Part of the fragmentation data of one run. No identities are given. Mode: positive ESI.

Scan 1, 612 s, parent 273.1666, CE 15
strong (>30%): 250.8574
medium (5-30%): 273.1679 202.1210 202.0407 233.0668 230.2661 196.1044 232.1127 216.1361 239.1045 184.0858 201.1365 180.0809 148.0878 109.8722 177.1489 263.1474 225.1427

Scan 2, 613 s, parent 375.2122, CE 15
strong (>30%): 210.9621 375.2090 244.8866 263.1569 262.0305 303.2130 245.0847 255.0564 255.9332 191.1112 303.1168

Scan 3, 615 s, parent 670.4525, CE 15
strong (>30%): 670.4576
medium (5-30%): 246.1183 312.2924 511.7596 525.8310 526.3696 614.6727 199.8220 362.8875 569.0643 320.2843 385.4650 425.2256 195.9667 463.8075 494.5070 579.4619 627.2612

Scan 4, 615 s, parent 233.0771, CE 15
strong (>30%): 218.1681 148.0864 190.1078 189.1523 135.0799 157.0891 107.0852 106.0406 145.0885 177.1132 193.1077 202.1396 118.0676 196.9193 163.0992 171.1181
medium (5-30%): 123.9679 144.0832

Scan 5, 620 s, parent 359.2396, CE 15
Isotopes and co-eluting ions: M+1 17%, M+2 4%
strong (>30%): 359.2386
medium (5-30%): 243.0844 208.8636 248.7556 293.7518 311.7448
weak (<5%): 128.0646 285.7749 240.1939 234.8821 237.7707 302.1011 283.8173 110.9798 164.8246 145.8324 312.9655 191.8126

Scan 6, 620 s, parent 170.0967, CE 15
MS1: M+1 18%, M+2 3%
strong (>30%): 152.0611 170.0992 117.0611 144.0819 129.0647 130.0843 105.0234 128.0604 143.8484 118.0646 155.0731
medium (5-30%): 135.9542 156.0973 116.0490 106.0672 115.9945 142.0759 147.0877

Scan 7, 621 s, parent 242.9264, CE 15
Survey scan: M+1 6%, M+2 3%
strong (>30%): 171.1090 226.1060 145.0789 184.0235 230.0917 124.0884 118.0665 146.0957 202.1116
medium (5-30%): 172.1101

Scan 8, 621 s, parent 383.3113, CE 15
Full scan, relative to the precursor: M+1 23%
strong (>30%): 193.1195 285.7223 202.8875 316.0439 203.9053 365.7995 161.1086 286.1985 299.1065 332.3890
medium (5-30%): 119.9224 233.2820 366.2467

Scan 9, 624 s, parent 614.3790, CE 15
strong (>30%): 614.3880 595.6916 564.2463 582.4304 103.0846 358.0898 530.9360 537.0195 614.3777 423.1568 409.6797 549.8859
medium (5-30%): 568.3519 281.9462 186.9166 332.3800 399.7914 489.5584

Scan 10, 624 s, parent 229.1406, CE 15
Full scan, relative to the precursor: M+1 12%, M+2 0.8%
strong (>30%): 213.1051 229.1436 149.0828 144.0817 158.0739 173.1056 212.0906 142.0852 107.0620 162.1968 186.1261 170.0972 183.1511 185.1114 178.1359 143.0828 160.0872 188.1257

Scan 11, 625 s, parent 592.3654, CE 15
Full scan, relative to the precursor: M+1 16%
strong (>30%): 582.7213 558.3221 555.9638 398.2373 473.1182
medium (5-30%): 527.7671 496.2455 109.1007 397.9219 180.8936 237.8085 320.8589 396.8625 519.6335 112.8932 158.9639 350.8018 549.3572

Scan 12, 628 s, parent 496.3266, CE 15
strong (>30%): 496.3195 413.2604 263.9435 481.8312 158.0298 359.3632
medium (5-30%): 123.0576 369.6525 401.3132 224.0280 442.8976 224.7408 389.7501 149.0480 365.8456 308.9603 428.9124 272.1536

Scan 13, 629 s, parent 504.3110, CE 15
strong (>30%): 461.2613 164.9759 486.1253 232.8082 367.1263 194.8538 355.1521 426.3536 240.0007

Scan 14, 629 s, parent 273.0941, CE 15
strong (>30%): 106.0743 177.0668 115.0580 218.1402 184.0827 150.0768 148.0836 180.0798 260.1411 191.9947
medium (5-30%): 189.1671 198.1275

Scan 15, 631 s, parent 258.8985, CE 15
strong (>30%): 153.0053 178.2147 143.0711 201.9003 171.1677 227.7961 207.9194 111.0919 187.1245 228.9807 188.1450 172.9525 154.0766 221.0278 163.0669 204.0824 131.0732 210.1882

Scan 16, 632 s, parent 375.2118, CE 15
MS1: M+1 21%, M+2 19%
strong (>30%): 360.2733 347.0131 237.1645 309.1831 165.0856 360.1369 172.0833 268.7077 278.1573 351.9515 323.8840 148.9706 175.0986 172.1129

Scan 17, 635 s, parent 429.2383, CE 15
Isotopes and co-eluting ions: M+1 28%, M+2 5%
strong (>30%): 311.2915 228.9906 276.0443 330.0289 309.7564 392.0246 302.7799 409.4450 217.9873 303.2022 333.3328 170.1903 344.6544 278.9123 350.6828 184.2192 308.9337 378.1425

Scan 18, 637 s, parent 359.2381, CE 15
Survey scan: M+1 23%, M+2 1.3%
strong (>30%): 359.2365
medium (5-30%): 313.1349 333.1849 269.1490 150.9736 276.1945 303.2616
weak (<5%): 338.7059

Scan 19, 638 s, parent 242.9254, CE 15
strong (>30%): 159.0860 147.0925 156.9492 171.0651 191.1251 164.0956 211.1108 188.0954 173.1193 225.1355 228.0791 133.0775 144.0766 124.0883 174.1287 174.1111

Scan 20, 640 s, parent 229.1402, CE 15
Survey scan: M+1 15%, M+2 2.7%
strong (>30%): 145.0651 142.0870 210.1292 168.1406 171.0345 213.1365 143.0737 170.0951 147.0769 197.0442 189.1251 229.1428 160.1124 170.9390 174.1262 117.9441 161.1060
medium (5-30%): 169.0972

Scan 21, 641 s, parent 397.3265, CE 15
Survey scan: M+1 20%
strong (>30%): 357.1409 133.0851 144.0896 262.0739 263.1227 397.3249 289.1387 314.1088

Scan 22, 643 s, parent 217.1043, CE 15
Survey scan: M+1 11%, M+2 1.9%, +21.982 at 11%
strong (>30%): 193.0532 115.0538 190.1363 141.9887 147.8392 150.1092 117.0592 135.0539 121.9991 174.1071 209.8430 119.9403 128.0619 151.9738 201.1370 142.1600 215.1891 149.1371

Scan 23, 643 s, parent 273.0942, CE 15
strong (>30%): 161.0151 215.1546 136.1100 216.0835 224.9069 160.1141 224.2863 157.0766 238.2602 246.1476 216.1454 189.1131

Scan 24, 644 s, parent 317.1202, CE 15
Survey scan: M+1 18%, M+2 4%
strong (>30%): 317.1194 314.8886
medium (5-30%): 259.1534 297.1137 292.3375 176.1190 294.7865 203.7771 146.0718 289.0844 144.0818

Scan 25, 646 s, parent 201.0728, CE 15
strong (>30%): 188.1165 177.0451 136.0870 158.1004 159.0934 128.0513 186.1333 116.0468 136.1125 187.1206 145.0900

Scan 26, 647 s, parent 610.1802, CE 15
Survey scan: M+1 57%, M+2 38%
strong (>30%): 355.0690 356.0678 266.9975 357.0657
medium (5-30%): 147.0643 400.9827 221.0855 281.0500 326.9631 282.0525 401.9828 268.0002 149.0436 222.0850 283.0495 371.1015 265.0175 473.1514

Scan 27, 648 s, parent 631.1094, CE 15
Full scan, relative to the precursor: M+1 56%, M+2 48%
strong (>30%): 631.1142
medium (5-30%): 410.9611 426.8337 460.0582 489.4469 315.0070 570.6150 274.8747 185.2093 267.2716 319.9120 344.6686 406.9070 550.8182 226.9442 389.1904 149.0189
weak (<5%): 502.9866

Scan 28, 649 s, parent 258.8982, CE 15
strong (>30%): 222.7450 135.0007 230.0734 222.0810 108.0530 112.9584 242.1316 150.1038 120.0831 179.1157 217.1641 216.1247

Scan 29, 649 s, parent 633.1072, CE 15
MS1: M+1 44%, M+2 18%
strong (>30%): 633.1046
medium (5-30%): 226.9480 505.1788 379.0991 309.8044 158.9626 234.9588 382.8788 482.1979 262.9619 368.1832 370.8047
weak (<5%): 561.5324 371.8029 301.3593 322.7861 499.3630 298.8207

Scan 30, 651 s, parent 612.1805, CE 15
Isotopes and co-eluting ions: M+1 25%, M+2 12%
strong (>30%): 357.0646 356.0682 221.0842 266.9977 268.9997 283.0473 355.0670
medium (5-30%): 269.9929 356.0584 357.0794 223.0844 355.0773 147.0642 281.0488 612.1775 358.0640 267.9980 283.0418

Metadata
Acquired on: Waters SYNAPT G2-S
